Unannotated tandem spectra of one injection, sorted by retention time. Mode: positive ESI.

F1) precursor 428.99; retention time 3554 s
<peaks>
340.961[100]
341.979[10]
358.638[11]
</peaks>

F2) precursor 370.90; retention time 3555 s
<peaks>
116.903[4]
195.052[42]
203.068[3]
237.081[3]
252.860[3]
269.002[8]
286.945[2]
294.985[12]
311.010[26]
314.108[3]
324.367[6]
328.954[100]
353.016[27]
</peaks>

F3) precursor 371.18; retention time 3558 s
<peaks>
131.092[6]
133.057[55]
175.146[6]
177.100[81]
194.931[15]
203.175[4]
208.875[6]
220.901[23]
237.139[4]
265.089[17]
269.071[6]
283.132[29]
294.892[6]
309.044[5]
310.993[11]
327.120[18]
329.037[100]
342.906[2]
351.087[20]
352.087[7]
353.076[28]
354.170[5]
</peaks>

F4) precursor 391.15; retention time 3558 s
<peaks>
112.948[7]
148.925[100]
167.000[25]
260.733[12]
279.031[38]
372.000[10]
</peaks>

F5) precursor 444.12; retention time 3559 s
<peaks>
194.948[11]
217.038[4]
248.945[6]
288.974[5]
307.028[4]
309.026[7]
324.067[3]
331.159[4]
340.680[9]
361.110[3]
368.810[7]
371.196[6]
383.066[31]
384.095[4]
385.107[16]
387.014[5]
389.229[4]
397.041[10]
397.898[12]
399.006[15]
400.192[4]
400.933[3]
409.202[5]
416.355[4]
425.090[18]
426.364[36]
427.206[100]
428.977[25]
</peaks>

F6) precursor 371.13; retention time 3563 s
<peaks>
133.070[10]
177.026[8]
195.038[20]
221.168[3]
268.952[5]
283.142[4]
295.037[6]
310.995[19]
327.151[4]
328.997[100]
352.956[15]
</peaks>

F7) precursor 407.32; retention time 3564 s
<peaks>
116.836[4]
127.121[3]
194.967[100]
211.943[7]
213.058[6]
220.925[3]
292.886[17]
295.231[7]
311.765[3]
337.317[3]
346.231[13]
346.897[82]
348.009[4]
349.178[3]
351.115[18]
360.317[3]
360.994[21]
362.225[4]
364.216[12]
364.883[5]
370.160[4]
371.240[3]
374.235[3]
378.410[10]
386.973[3]
388.288[13]
389.098[66]
390.213[6]
</peaks>

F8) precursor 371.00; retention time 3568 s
<peaks>
132.989[37]
175.000[4]
177.161[30]
195.042[15]
221.112[15]
237.136[3]
264.982[6]
268.769[4]
277.100[3]
283.131[12]
287.097[4]
295.102[5]
311.007[23]
315.157[3]
327.398[9]
329.005[100]
350.948[3]
352.030[6]
353.054[19]
</peaks>

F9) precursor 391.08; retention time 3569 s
<peaks>
113.140[6]
148.973[100]
166.905[27]
279.019[37]
371.989[12]
</peaks>

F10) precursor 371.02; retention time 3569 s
<peaks>
116.950[3]
194.988[38]
203.108[3]
237.028[2]
252.858[2]
268.926[9]
286.993[3]
295.010[11]
311.083[26]
314.114[2]
324.388[2]
328.946[100]
352.968[24]
</peaks>

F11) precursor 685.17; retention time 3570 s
<peaks>
221.125[2]
266.979[5]
281.035[2]
324.960[4]
340.995[42]
341.956[12]
343.051[5]
355.037[20]
356.076[6]
429.028[100]
430.053[31]
431.096[11]
444.985[2]
631.022[3]
667.371[3]
</peaks>

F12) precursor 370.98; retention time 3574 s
<peaks>
133.067[24]
177.067[26]
195.077[18]
203.151[2]
236.997[3]
265.025[5]
283.167[9]
294.941[2]
310.923[15]
327.258[10]
329.005[100]
350.970[2]
352.971[14]
</peaks>

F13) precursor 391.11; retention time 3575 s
<peaks>
113.036[7]
148.975[100]
166.909[26]
279.044[39]
372.002[11]
</peaks>

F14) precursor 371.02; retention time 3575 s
<peaks>
116.939[3]
195.056[38]
203.018[3]
235.000[2]
252.909[3]
268.840[8]
286.998[2]
294.944[11]
310.948[27]
314.182[2]
328.931[100]
352.995[26]
</peaks>

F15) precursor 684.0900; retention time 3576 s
<peaks>
221.044[3]
267.058[5]
281.086[3]
324.967[3]
341.000[45]
341.954[9]
355.035[17]
356.122[3]
429.019[100]
430.117[18]
444.935[2]
489.024[3]
626.877[4]
629.045[7]
629.975[2]
665.317[13]
666.373[15]
</peaks>

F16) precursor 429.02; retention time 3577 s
<peaks>
340.988[100]
342.030[11]
358.612[12]
</peaks>

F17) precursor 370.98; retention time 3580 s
<peaks>
116.958[2]
195.029[21]
268.915[3]
295.027[6]
310.954[19]
329.015[100]
353.039[13]
</peaks>

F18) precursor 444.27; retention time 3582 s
<peaks>
195.038[2]
249.064[3]
331.049[2]
340.983[6]
358.657[2]
364.187[2]
369.758[3]
371.026[3]
376.096[2]
383.056[10]
384.151[6]
385.016[4]
387.145[3]
396.963[2]
398.967[8]
401.232[2]
408.360[2]
416.321[2]
425.121[9]
426.254[15]
427.124[100]
427.991[4]
429.051[31]
</peaks>

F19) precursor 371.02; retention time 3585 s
<peaks>
133.046[34]
177.164[19]
178.993[2]
195.012[26]
221.175[4]
236.991[3]
239.266[4]
252.833[3]
265.234[8]
268.849[4]
283.188[16]
295.072[4]
310.854[24]
315.272[5]
327.263[10]
328.929[100]
353.007[13]
</peaks>

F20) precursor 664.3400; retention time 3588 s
<peaks>
496.195[3]
551.327[22]
552.291[33]
607.305[47]
608.258[100]
</peaks>

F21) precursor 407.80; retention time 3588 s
<peaks>
116.920[4]
165.173[5]
171.156[3]
194.928[100]
213.116[9]
215.165[2]
217.048[3]
272.996[3]
275.999[3]
293.005[6]
295.246[6]
335.049[4]
336.252[5]
346.848[70]
347.985[9]
349.127[4]
351.246[17]
360.949[19]
363.222[15]
365.301[3]
366.153[4]
368.939[3]
371.171[5]
372.129[2]
388.945[54]
390.100[17]
391.069[29]
396.984[3]
</peaks>

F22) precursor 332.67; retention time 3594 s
<peaks>
148.818[3]
156.898[3]
166.907[2]
171.102[4]
195.012[4]
196.022[3]
196.971[2]
217.037[2]
218.164[3]
240.233[31]
241.260[5]
255.093[3]
269.050[5]
271.163[9]
271.917[24]
272.986[100]
274.015[2]
274.976[2]
285.961[8]
286.962[8]
289.111[4]
290.122[8]
291.007[6]
297.162[5]
304.170[3]
313.289[7]
315.096[84]
316.167[5]
</peaks>

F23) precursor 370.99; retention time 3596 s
<peaks>
133.031[3]
177.095[3]
195.022[20]
237.043[2]
268.852[4]
294.983[6]
310.929[20]
329.002[100]
352.967[13]
</peaks>

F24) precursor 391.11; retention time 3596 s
<peaks>
113.067[6]
148.958[100]
166.896[25]
279.022[40]
371.976[12]
</peaks>

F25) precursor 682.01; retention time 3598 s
<peaks>
486.941[2]
626.945[10]
644.777[2]
663.341[99]
664.337[100]
</peaks>

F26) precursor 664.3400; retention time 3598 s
<peaks>
495.376[4]
551.242[33]
552.246[35]
607.332[100]
608.287[94]
</peaks>

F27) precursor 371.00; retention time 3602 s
<peaks>
133.070[46]
177.030[32]
194.998[20]
202.890[4]
219.275[2]
221.083[4]
239.217[3]
265.079[8]
283.153[17]
287.147[4]
295.068[10]
309.212[5]
310.939[25]
313.043[3]
314.991[3]
327.193[17]
328.987[100]
350.995[7]
352.042[5]
353.075[18]
</peaks>

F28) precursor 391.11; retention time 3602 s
<peaks>
112.938[7]
148.922[100]
166.994[28]
259.927[3]
279.007[38]
372.001[12]
</peaks>

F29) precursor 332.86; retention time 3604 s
<peaks>
194.997[5]
240.243[20]
241.233[3]
272.331[35]
272.974[100]
285.950[4]
287.126[3]
289.242[2]
297.058[3]
297.749[2]
314.296[9]
314.994[57]
315.982[7]
</peaks>

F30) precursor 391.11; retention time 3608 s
<peaks>
113.012[8]
148.919[100]
166.991[25]
260.102[5]
260.748[8]
279.056[38]
372.053[13]
</peaks>

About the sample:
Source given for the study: Uncultured marine microbial community
MS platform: LTQ
This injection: extract: intact polar lipids; method: positive ionization, LTQ; material: marine particulate organic matter; setting: water column depth 140 m
Data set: Intact Polar Lipids from Marine Particulate Org Surface
